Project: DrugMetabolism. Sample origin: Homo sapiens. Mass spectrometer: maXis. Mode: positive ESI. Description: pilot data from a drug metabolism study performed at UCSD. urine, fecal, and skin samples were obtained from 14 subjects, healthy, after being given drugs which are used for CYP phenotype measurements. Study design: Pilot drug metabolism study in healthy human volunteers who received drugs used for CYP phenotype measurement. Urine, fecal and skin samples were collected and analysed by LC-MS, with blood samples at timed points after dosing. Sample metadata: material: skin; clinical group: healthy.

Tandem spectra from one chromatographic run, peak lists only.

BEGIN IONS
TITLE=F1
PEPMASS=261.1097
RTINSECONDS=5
95.0802 4
105.0318 4
184.9353 4
197.0085 3
217.0258 3
219.2412 14
253.0486 3
259.1747 3
261.1107 100
END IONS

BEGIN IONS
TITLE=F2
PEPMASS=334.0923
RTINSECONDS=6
105.0335 4
149.0581 100
150.0620 31
151.0940 4
218.8664 3
243.9761 5
244.9569 4
267.0509 4
314.8708 4
334.0963 14
END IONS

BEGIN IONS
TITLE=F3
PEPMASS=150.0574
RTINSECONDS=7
89.0558 11
104.0048 11
105.0281 67
106.0313 12
138.0510 11
145.0373 16
150.0597 100
END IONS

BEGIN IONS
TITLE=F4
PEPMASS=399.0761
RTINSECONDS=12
214.9158 28
232.9276 69
234.9599 29
250.9371 64
267.0544 17
285.0665 24
362.8864 17
364.9195 19
380.8965 21
399.0759 100
END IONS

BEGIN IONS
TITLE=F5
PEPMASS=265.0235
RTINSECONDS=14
144.9773 57
158.9943 100
162.9895 64
170.9962 96
177.0060 92
189.0103 64
203.0501 91
204.0567 93
207.0180 69
265.0258 58
END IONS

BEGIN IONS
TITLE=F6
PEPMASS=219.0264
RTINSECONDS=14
90.0519 4
90.9698 7
131.0027 10
149.0106 6
161.0275 11
171.0055 4
177.0059 12
177.0586 5
195.0209 6
219.0258 100
END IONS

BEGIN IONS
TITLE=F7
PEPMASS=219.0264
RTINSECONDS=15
86.0906 11
104.1027 19
129.0495 14
130.0476 19
149.0125 13
156.0338 17
177.0024 9
191.0352 14
209.0332 9
219.0257 100
END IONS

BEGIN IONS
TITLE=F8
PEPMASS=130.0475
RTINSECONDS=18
83.0568 2
84.0394 46
85.0251 2
85.0437 2
101.0562 2
104.0262 2
112.0839 4
119.0146 4
128.0197 4
130.0482 100
END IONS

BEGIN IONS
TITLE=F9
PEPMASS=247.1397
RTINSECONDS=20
116.0665 7
118.0818 18
130.0455 12
175.1180 18
187.1087 9
188.0894 8
202.1050 8
208.9108 6
230.1118 9
247.1415 100
END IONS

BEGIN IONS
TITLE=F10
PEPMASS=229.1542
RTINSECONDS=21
96.0421 3
128.9803 3
130.0492 17
142.0886 7
149.0572 5
166.0464 4
197.0172 3
210.0996 3
213.0325 4
229.1532 100
END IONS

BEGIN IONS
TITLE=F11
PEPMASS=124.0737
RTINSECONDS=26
80.0458 6
124.0737 100
END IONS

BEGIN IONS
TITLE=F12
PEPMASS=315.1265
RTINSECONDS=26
105.0300 12
149.0565 100
150.0620 11
296.1061 3
END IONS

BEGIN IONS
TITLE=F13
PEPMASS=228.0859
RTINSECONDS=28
105.0267 11
149.0594 34
166.0479 14
167.0682 16
177.0632 8
184.0616 36
195.0738 8
209.0780 15
210.0727 10
228.0857 100
END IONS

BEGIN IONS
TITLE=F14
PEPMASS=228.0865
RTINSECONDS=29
142.0808 7
149.0622 8
166.0527 15
167.0670 31
177.0520 14
184.0595 55
185.0636 7
209.0385 8
211.0985 11
228.0856 100
END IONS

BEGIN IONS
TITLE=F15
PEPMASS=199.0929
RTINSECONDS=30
126.0539 61
134.0203 28
152.0584 31
153.0777 47
167.0304 33
170.0258 31
173.0064 36
181.0960 61
188.0086 33
199.0943 100
END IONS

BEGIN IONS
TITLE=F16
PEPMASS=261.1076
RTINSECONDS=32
115.0837 5
122.9669 6
149.0556 6
158.9938 7
173.0034 6
195.9553 6
202.0477 6
222.9936 8
242.0759 6
261.1101 100
END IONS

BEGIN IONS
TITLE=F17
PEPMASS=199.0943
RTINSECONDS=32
87.0408 10
138.0536 19
139.0362 8
144.0641 11
166.1112 11
176.0086 8
191.0248 12
191.1138 8
192.9717 8
199.0964 100
END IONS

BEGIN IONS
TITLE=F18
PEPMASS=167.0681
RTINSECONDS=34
105.0345 8
113.0143 7
120.0768 100
121.0799 9
125.9829 11
127.0293 7
138.0937 11
144.0003 9
149.0564 9
151.0916 8
END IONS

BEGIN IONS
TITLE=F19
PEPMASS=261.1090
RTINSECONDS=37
142.0464 12
170.9614 8
186.0227 9
197.0340 12
202.1243 8
215.1453 13
222.0423 10
242.0553 10
244.0920 23
261.1094 100
END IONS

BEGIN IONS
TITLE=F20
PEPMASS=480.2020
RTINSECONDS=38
120.0788 34
166.0845 100
167.0905 13
168.0889 4
217.9852 3
219.0372 3
275.0002 3
287.9854 3
337.1071 6
338.1272 5
END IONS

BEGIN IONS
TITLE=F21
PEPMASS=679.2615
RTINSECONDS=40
166.0865 6
337.1080 95
338.1118 9
365.0914 14
365.1374 100
366.1400 23
367.1294 9
519.0911 7
522.5128 9
533.5995 8
END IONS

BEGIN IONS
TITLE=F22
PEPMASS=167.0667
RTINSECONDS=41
120.0780 100
121.0800 9
149.0568 5
167.0688 6
END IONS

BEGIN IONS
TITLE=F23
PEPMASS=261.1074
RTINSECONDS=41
99.0363 6
122.0604 5
170.0562 5
176.0979 8
185.0825 9
195.0567 6
214.1424 4
243.1359 7
255.0161 5
261.1102 100
END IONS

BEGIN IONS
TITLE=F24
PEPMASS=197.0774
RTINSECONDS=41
98.9793 9
108.0777 11
109.0564 16
136.0696 9
154.9745 10
174.9684 17
178.0894 9
179.0683 10
181.0799 9
197.0776 100
END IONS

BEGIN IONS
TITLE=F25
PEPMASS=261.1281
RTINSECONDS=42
123.0418 65
142.0497 77
143.0401 100
170.0567 56
191.0244 70
209.9648 63
239.0289 58
239.0510 65
241.1364 58
245.1123 58
END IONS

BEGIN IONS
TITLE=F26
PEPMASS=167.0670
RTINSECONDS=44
84.9562 13
109.0610 7
111.0010 10
120.0764 47
122.0591 8
125.9874 9
137.0331 9
155.9650 9
162.0130 7
167.0681 100
END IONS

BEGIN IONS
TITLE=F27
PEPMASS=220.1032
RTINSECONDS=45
83.0586 10
95.0577 16
132.1004 11
147.0541 9
154.9348 8
160.9899 10
173.1288 12
176.1161 100
177.1220 11
180.0150 10
END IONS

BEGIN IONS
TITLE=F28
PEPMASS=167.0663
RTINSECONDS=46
105.0283 10
120.0777 7
130.9950 6
137.0127 4
141.0581 6
163.0231 7
165.0705 3
167.0672 100
END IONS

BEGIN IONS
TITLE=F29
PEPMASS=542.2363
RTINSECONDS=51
228.1189 11
337.1046 100
338.1092 18
END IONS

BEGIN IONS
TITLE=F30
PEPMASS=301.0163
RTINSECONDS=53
157.0776 22
163.0372 6
167.0696 7
185.0783 20
186.0902 31
208.0207 7
221.0583 100
222.0613 22
223.0549 31
301.0139 30
END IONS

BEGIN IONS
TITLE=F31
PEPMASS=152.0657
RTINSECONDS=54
79.0528 7
95.0440 6
110.0574 13
128.9821 11
134.0589 5
137.0403 5
140.0392 6
143.0573 8
149.0601 7
152.0671 100
END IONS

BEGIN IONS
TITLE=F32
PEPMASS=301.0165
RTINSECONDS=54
157.0765 9
169.0493 5
185.0807 26
186.0894 13
186.1163 6
204.0373 9
206.0385 6
221.0568 100
222.0597 26
223.0563 19
END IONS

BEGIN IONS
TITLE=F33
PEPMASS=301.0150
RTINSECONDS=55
157.0815 17
185.0839 13
186.0880 19
204.0266 10
206.0376 12
219.0446 9
221.0568 100
222.0610 16
223.0541 25
301.0173 24
END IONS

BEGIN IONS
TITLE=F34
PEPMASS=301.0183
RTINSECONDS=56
157.0837 12
167.0668 9
179.0612 5
185.0816 7
186.0883 41
221.0597 100
222.0659 25
223.0504 21
235.0464 6
301.0205 35
END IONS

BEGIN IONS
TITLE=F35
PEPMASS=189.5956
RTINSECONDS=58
100.0790 61
114.0394 67
120.9375 64
141.0644 97
147.0572 64
147.1138 72
153.0921 100
156.0287 81
173.0251 64
178.9612 67
END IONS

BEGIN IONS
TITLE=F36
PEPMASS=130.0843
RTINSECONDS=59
83.0838 3
84.0403 57
85.0241 35
85.0598 11
102.0506 2
112.0722 3
130.0837 100
END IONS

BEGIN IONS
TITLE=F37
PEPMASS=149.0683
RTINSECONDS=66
85.0141 17
99.0787 25
105.0298 100
106.0411 19
133.0131 17
134.0413 16
135.0471 18
END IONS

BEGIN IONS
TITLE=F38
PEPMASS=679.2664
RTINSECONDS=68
85.0229 4
124.0836 4
243.0901 4
337.1053 28
338.1069 22
365.1368 100
366.1403 18
368.3684 3
427.9711 3
490.9839 3
END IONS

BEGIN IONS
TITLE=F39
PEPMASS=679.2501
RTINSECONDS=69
195.0586 7
337.1065 74
338.1038 13
339.1113 16
365.1355 100
366.1407 29
508.9656 7
510.5500 7
524.5400 6
558.9351 7
END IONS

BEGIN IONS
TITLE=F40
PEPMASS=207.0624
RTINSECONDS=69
76.0706 11
81.0275 7
101.0589 6
102.0615 6
179.0085 8
184.0082 7
194.0704 7
195.0593 6
204.0438 6
207.0612 100
END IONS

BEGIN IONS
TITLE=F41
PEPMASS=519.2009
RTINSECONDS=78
188.0692 51
189.0754 10
205.0962 78
206.1009 18
322.9728 10
337.1060 100
338.1100 24
365.1421 9
387.1265 13
393.0775 8
END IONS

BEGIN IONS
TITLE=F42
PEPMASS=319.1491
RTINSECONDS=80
105.0286 7
219.9403 8
226.0670 8
228.9767 18
255.0683 7
259.1150 100
260.1206 19
281.9679 7
317.2161 14
317.2881 8
END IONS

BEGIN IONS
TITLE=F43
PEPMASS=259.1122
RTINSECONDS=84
132.9566 36
138.0449 56
139.0764 32
171.0964 31
178.0998 44
212.0577 42
213.0368 44
235.0873 35
254.9598 32
259.1107 100
END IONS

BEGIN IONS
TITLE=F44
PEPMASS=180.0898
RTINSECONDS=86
81.0651 4
109.9868 3
125.0947 9
133.0142 3
143.1095 8
161.0620 8
162.0793 19
168.0912 5
171.0849 100
180.0901 49
END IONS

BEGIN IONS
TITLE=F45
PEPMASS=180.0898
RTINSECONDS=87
119.0481 5
123.0078 5
143.1060 13
162.0788 5
163.9422 5
168.0879 6
171.0855 100
175.8285 5
178.0562 6
180.0889 79
END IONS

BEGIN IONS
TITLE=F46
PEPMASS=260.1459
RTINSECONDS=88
125.0961 8
143.1063 18
162.0789 8
171.0860 41
180.0897 100
181.0896 6
198.1080 5
199.0633 7
217.0770 8
235.0914 5
END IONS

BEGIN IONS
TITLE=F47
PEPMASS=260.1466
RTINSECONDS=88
132.1027 4
143.1026 12
162.0779 5
171.0846 55
180.0901 100
181.0918 4
198.1117 3
217.0748 7
243.0322 5
END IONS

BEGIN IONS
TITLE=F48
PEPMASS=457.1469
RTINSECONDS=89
144.1119 9
234.9911 8
279.0278 24
290.1553 9
297.0383 84
315.0442 100
316.0463 12
317.0419 16
335.0488 9
349.0027 10
END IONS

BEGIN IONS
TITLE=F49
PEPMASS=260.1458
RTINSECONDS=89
86.0894 3
125.0938 7
132.1002 4
143.1036 9
162.0802 6
171.0846 41
180.0895 100
199.0643 6
217.0746 5
243.0284 3
END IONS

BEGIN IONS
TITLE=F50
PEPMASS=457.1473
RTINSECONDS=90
200.0599 7
295.0484 6
295.0961 7
297.0381 80
298.0475 11
315.0458 100
316.0374 12
317.0367 7
439.1390 8
457.1483 7
END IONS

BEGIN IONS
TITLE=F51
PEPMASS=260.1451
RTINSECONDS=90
125.0952 6
132.0956 4
143.1038 18
162.0787 5
171.0835 33
180.0886 100
181.0525 4
181.0902 5
199.0633 6
217.0768 8
END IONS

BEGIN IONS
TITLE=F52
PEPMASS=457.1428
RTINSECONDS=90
144.0732 6
149.0577 6
199.0645 14
217.0772 6
279.0348 7
292.0947 7
297.0372 66
298.0436 13
315.0493 100
457.1417 14
END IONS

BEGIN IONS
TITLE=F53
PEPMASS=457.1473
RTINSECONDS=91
196.9892 6
199.0601 12
220.0514 7
229.1253 7
233.0813 7
266.0575 7
279.0230 24
297.0372 73
315.0440 100
321.0487 8
END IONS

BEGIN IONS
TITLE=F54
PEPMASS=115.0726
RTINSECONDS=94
97.0596 27
109.9455 6
115.0724 100
END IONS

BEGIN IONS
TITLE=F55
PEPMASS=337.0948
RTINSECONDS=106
179.0694 9
181.0821 100
183.1001 7
248.0900 6
END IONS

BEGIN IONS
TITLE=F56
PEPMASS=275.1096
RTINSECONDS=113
95.0500 7
109.0596 5
135.1105 4
145.0145 5
183.1020 10
212.0726 6
232.9123 6
240.1235 5
259.1028 5
275.1109 100
END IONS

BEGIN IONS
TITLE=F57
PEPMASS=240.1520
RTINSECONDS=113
89.0566 100
105.0244 10
133.0827 47
151.0981 7
153.0461 7
155.0722 7
163.0702 38
177.1149 12
178.1268 7
195.1236 18
END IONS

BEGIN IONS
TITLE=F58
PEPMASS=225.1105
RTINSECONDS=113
99.0423 6
151.0366 8
155.0501 5
161.0562 5
169.0749 5
172.9501 5
183.0731 9
200.9924 7
221.0434 7
225.1087 100
END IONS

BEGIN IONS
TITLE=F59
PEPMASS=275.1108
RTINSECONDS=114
113.0565 5
132.0583 6
151.0354 5
176.1044 4
186.0704 6
245.0299 5
247.0479 6
247.0882 6
259.1084 12
275.1100 100
END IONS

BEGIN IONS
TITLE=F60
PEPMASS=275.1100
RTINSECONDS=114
130.0520 4
138.0679 6
144.1025 6
188.0701 4
212.1708 4
217.0869 5
221.0582 6
239.1285 5
259.1125 10
275.1094 100
END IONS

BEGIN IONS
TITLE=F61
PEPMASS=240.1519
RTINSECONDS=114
89.0551 89
118.0396 6
133.0842 100
137.0637 6
151.1051 6
163.0728 25
171.0598 6
177.1095 15
195.1172 8
223.1317 9
END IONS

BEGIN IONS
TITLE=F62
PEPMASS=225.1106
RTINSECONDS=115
95.0786 7
111.0756 8
139.0478 14
139.1125 10
143.1046 7
182.0749 8
186.0874 8
196.0988 10
208.1033 8
225.1102 100
END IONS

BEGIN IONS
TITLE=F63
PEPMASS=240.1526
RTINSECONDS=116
89.0553 78
90.0617 7
105.0289 9
123.0503 6
133.0836 100
134.0871 7
163.0737 24
164.0770 10
177.1089 41
184.9734 5
END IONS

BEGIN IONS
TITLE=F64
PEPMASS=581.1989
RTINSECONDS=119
139.0375 5
147.0769 4
165.0526 4
267.1174 8
267.1592 5
303.0875 100
304.0893 23
337.1098 29
435.1292 28
436.1392 9
END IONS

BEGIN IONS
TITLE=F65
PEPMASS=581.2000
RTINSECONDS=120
147.0761 7
267.1219 13
303.0874 100
304.0889 24
337.1075 20
365.1418 8
366.1389 8
435.1297 38
436.1363 11
496.5552 8
END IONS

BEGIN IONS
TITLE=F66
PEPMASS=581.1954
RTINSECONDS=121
147.0782 6
151.0377 5
267.1173 6
289.0667 8
303.0859 100
304.0894 31
337.1013 14
338.1076 6
409.0966 6
435.1305 38
END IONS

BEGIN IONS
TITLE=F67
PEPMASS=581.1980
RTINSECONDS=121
139.0370 5
265.1128 5
267.1217 6
303.0871 100
304.0916 26
337.1053 12
427.1018 5
435.1260 30
436.1374 8
581.1968 7
END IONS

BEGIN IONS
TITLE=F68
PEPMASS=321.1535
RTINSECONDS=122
139.0388 8
200.0988 6
201.1316 5
236.0156 5
248.0714 5
291.0789 5
291.1537 6
303.1399 52
304.1425 9
321.1506 100
END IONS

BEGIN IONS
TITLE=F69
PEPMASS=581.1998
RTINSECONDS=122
127.0356 6
267.1235 9
275.0502 6
287.0609 4
303.0864 100
304.0890 27
337.1013 4
365.1417 7
435.1306 30
436.1293 6
END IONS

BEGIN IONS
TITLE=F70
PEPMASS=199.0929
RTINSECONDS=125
153.0909 9
155.0764 4
155.0993 5
157.0540 4
181.0845 33
182.0858 4
183.0974 10
186.0872 4
190.9460 4
199.0931 100
END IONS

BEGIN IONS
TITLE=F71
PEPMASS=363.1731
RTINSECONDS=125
303.1411 100
304.1449 12
END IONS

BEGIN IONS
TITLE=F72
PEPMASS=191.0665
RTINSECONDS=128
144.0717 7
144.0998 100
146.0934 4
160.9531 5
161.0631 5
167.0665 5
169.0381 5
176.0574 5
183.0867 4
191.0667 38
END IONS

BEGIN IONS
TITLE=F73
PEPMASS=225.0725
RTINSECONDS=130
99.0351 5
136.0816 5
139.0374 6
161.0596 5
161.0977 6
163.9393 9
185.0866 9
207.1036 14
214.0746 6
225.0724 100
END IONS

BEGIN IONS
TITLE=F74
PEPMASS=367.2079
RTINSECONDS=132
219.1241 5
283.1762 5
321.1224 7
324.2022 100
325.2052 14
347.1674 53
348.1732 7
365.1356 38
365.1795 88
367.2085 18
END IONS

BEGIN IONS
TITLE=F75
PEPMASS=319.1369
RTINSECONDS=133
173.0889 3
182.0681 2
185.1289 3
194.0429 2
261.0789 2
261.1335 4
303.1483 4
306.0937 2
317.1219 16
319.1359 100
END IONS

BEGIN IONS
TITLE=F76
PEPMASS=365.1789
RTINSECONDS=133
185.0792 2
285.1119 2
321.1218 2
324.1994 16
325.2038 2
347.1668 37
348.2046 1
349.1801 3
363.1239 2
365.1790 100
END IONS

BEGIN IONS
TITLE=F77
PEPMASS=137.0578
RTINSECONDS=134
122.0360 16
137.0568 100
END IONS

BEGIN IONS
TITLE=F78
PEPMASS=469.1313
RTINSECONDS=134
183.0660 12
209.0676 13
223.0892 14
241.1419 41
249.0769 13
251.1257 17
253.1101 12
261.1062 17
467.1969 21
469.1326 100
END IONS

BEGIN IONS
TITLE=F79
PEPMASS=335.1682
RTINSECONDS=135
137.0592 21
145.0819 5
149.0590 4
167.0694 18
271.0974 5
303.1408 52
304.1465 8
317.1256 5
333.1974 7
335.1679 100
END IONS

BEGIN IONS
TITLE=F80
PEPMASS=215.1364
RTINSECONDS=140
84.0348 4
109.0970 4
111.0788 5
146.0797 3
155.1056 24
189.0375 3
197.0152 4
197.1317 6
198.1391 5
215.1349 100
END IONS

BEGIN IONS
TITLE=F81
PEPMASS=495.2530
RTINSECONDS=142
251.1264 9
435.2201 100
436.2234 20
437.2318 4
495.2536 13
END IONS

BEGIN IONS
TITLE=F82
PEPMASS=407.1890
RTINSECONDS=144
167.0681 1
209.0736 2
210.0837 1
249.1073 1
250.0705 1
268.0818 2
349.1808 5
350.1837 1
391.1965 1
407.1898 100
END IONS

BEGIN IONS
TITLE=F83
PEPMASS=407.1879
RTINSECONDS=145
164.0743 2
209.0815 3
223.0896 3
249.1119 8
347.1753 3
349.1949 4
389.1237 3
405.1672 3
405.2184 5
407.1894 100
END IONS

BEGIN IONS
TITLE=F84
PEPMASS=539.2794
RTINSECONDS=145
156.0095 4
181.0465 4
271.0328 21
283.1519 6
479.2472 100
480.2521 21
481.2511 3
539.2784 18
END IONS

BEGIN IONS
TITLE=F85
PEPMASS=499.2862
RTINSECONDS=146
133.0836 3
181.0507 4
271.0393 5
283.1501 5
456.2825 46
457.2844 11
479.2455 13
497.2561 100
499.2851 22
END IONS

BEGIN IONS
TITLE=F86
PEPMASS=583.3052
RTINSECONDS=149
267.1559 13
323.1465 4
337.1028 9
339.1763 5
523.2732 100
524.2783 27
525.2778 4
583.3068 29
END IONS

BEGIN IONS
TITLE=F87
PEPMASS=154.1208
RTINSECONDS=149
109.1019 8
118.0428 9
120.0685 10
125.0545 18
127.1080 11
131.0521 11
135.0772 15
136.1140 11
137.1077 13
154.1188 100
END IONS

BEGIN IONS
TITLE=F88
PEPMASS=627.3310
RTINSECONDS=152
181.0483 94
182.0531 9
199.0616 9
309.0961 24
343.1013 26
567.2976 100
568.3040 33
569.3060 8
624.0323 12
627.3318 33
END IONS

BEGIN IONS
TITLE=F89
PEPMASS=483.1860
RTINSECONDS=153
145.0468 5
181.0473 7
205.0841 10
207.0982 5
267.1565 3
285.1067 4
303.1226 5
481.2122 5
481.2631 100
END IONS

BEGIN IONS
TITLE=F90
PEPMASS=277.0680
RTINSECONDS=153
126.0400 8
179.0332 10
204.0714 19
223.1340 11
225.1310 8
233.0628 9
259.0951 20
260.0898 12
266.0478 9
277.0693 100
END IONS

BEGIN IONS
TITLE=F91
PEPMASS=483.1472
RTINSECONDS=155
211.0942 2
267.1635 3
277.1069 2
283.1524 3
329.0856 4
421.1506 3
422.1451 3
481.2020 3
481.2626 25
483.1477 100
END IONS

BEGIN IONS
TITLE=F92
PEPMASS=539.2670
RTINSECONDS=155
181.0480 3
257.0462 5
281.1349 3
283.1499 3
337.1063 11
387.1440 3
409.0941 26
410.0966 3
481.2644 3
539.2671 100
END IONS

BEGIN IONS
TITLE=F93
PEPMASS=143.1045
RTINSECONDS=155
81.0671 6
83.0811 57
97.0971 86
98.1005 15
108.0318 7
124.9878 7
125.0919 100
126.0978 16
141.0572 9
143.1063 75
END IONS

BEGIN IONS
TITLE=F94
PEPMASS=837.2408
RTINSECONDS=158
156.0087 16
181.0470 3
249.1127 11
251.1310 5
267.1219 7
281.1474 3
285.0208 100
286.0243 15
287.0175 34
575.2154 5
END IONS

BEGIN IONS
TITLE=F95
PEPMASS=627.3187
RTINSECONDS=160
311.1552 2
337.1031 2
365.1390 7
367.1756 5
569.3244 3
624.0341 11
624.3494 2
625.0444 4
625.2993 3
627.3196 100
END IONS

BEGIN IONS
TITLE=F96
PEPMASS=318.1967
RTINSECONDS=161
89.0555 100
102.0617 23
124.0764 24
133.0832 96
155.0982 26
177.1107 42
221.1419 19
240.0842 33
267.0893 28
297.0987 48
END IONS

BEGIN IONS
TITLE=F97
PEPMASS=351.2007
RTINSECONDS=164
89.0550 82
133.0835 79
144.0746 100
166.0898 53
177.1091 27
188.1038 56
221.1357 17
232.1319 15
310.0895 90
349.1642 19
END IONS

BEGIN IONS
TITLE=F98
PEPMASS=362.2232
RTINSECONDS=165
80.0497 15
89.0553 89
102.0645 31
124.0778 32
133.0827 100
146.0921 24
155.0976 34
177.1117 46
199.1247 16
221.1397 23
END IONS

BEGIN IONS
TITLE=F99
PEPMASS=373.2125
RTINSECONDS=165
89.0555 100
133.0845 85
137.0936 49
144.0745 77
166.0883 52
177.1118 49
188.1004 51
191.1416 96
209.1531 80
211.1682 39
END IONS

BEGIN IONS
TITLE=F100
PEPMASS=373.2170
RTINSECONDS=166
109.0977 10
119.0824 6
133.0970 7
135.1147 23
137.0938 7
144.0751 6
175.1463 14
193.1575 38
211.1690 100
212.1719 13
END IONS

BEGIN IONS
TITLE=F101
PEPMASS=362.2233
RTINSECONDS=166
80.0507 16
89.0553 74
102.0646 20
133.0838 100
134.0924 8
163.0725 17
167.0673 9
177.1131 30
178.1148 9
291.1359 9
END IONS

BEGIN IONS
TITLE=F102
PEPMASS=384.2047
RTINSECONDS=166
89.0568 6
124.0747 4
133.0851 9
155.0975 4
166.0897 5
177.1106 8
223.1270 4
381.6963 5
382.1978 6
384.2057 100
END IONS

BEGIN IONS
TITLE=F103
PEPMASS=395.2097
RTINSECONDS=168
87.0395 2
89.0550 9
133.0833 7
144.0764 5
166.0883 4
177.1086 4
188.1015 4
211.0922 15
393.1877 9
395.2054 100
END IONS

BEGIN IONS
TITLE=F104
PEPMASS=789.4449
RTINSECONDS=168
175.1093 1
445.1906 1
599.2755 9
600.2748 2
603.2017 1
605.1942 1
785.4941 2
786.4998 1
787.4249 2
789.4438 100
END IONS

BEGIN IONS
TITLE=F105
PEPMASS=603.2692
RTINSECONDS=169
227.0581 7
245.0692 10
263.0779 13
291.1214 3
415.1646 100
416.1682 17
433.1775 4
END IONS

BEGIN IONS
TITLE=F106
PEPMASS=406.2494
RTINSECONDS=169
87.0397 10
89.0559 82
102.0634 28
124.0784 27
133.0836 100
146.0910 17
155.0979 35
177.1112 60
199.1266 10
221.1372 14
END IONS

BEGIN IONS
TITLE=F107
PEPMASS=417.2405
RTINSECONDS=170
89.0555 58
133.0836 100
144.0759 47
166.0894 56
177.1108 32
188.1005 49
210.1148 25
221.1380 8
232.1284 14
415.1662 10
END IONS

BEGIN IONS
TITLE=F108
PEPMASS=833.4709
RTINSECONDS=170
89.0537 1
167.1041 1
176.1107 1
237.1240 1
245.1568 1
813.1237 1
829.5059 2
830.5125 2
831.2159 1
833.4695 100
END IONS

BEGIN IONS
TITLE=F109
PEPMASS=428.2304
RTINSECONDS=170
89.0554 6
102.0660 2
133.0844 4
166.0931 3
177.1114 5
188.0989 4
210.1142 2
425.7241 8
426.2447 3
428.2307 100
END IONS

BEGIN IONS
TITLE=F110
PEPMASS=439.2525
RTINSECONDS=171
89.0556 100
133.0831 83
144.0750 58
166.0885 48
177.1095 40
188.1024 41
210.1154 22
221.1393 19
232.1286 14
437.2154 17
END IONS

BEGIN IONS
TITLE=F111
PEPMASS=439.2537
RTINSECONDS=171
89.0557 100
133.0836 98
144.0740 79
166.0886 82
177.1102 61
188.1003 67
210.1147 31
232.1320 23
437.2496 31
439.2480 26
END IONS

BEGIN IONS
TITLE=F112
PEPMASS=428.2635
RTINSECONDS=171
80.0506 9
89.0556 72
102.0635 25
124.0774 41
133.0837 100
146.0942 15
155.0979 37
177.1115 73
199.1262 15
221.1399 28
END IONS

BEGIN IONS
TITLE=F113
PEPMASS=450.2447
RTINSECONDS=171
89.0547 5
133.0830 6
166.0898 5
188.1003 4
210.1156 3
254.1437 3
447.2354 5
447.7378 6
448.2343 5
450.2439 100
END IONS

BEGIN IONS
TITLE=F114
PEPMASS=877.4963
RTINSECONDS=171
351.1780 2
401.2425 1
534.3544 1
549.1480 2
602.9228 1
794.3203 1
846.0369 1
873.5441 3
874.5366 2
877.4989 100
END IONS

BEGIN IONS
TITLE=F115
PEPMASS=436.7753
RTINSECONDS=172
89.0557 66
133.0833 100
144.0760 29
155.1003 24
166.0905 26
177.1096 57
188.1016 32
210.1164 27
221.1385 30
435.2215 35
END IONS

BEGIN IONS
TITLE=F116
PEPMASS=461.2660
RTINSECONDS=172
89.0555 100
133.0831 94
144.0748 91
166.0893 69
177.1110 79
188.1037 74
210.1152 32
221.1379 39
232.1303 38
254.1440 28
END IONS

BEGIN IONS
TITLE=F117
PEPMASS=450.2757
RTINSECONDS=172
89.0555 75
102.0645 19
124.0784 31
131.0695 10
133.0833 100
146.0926 15
155.0971 33
177.1112 66
199.1256 27
221.1367 21
END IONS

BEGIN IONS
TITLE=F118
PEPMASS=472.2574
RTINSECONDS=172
89.0557 5
133.0837 6
188.1006 5
210.1148 4
279.1367 4
461.2630 4
469.2488 12
469.7526 8
470.2439 4
472.2579 100
END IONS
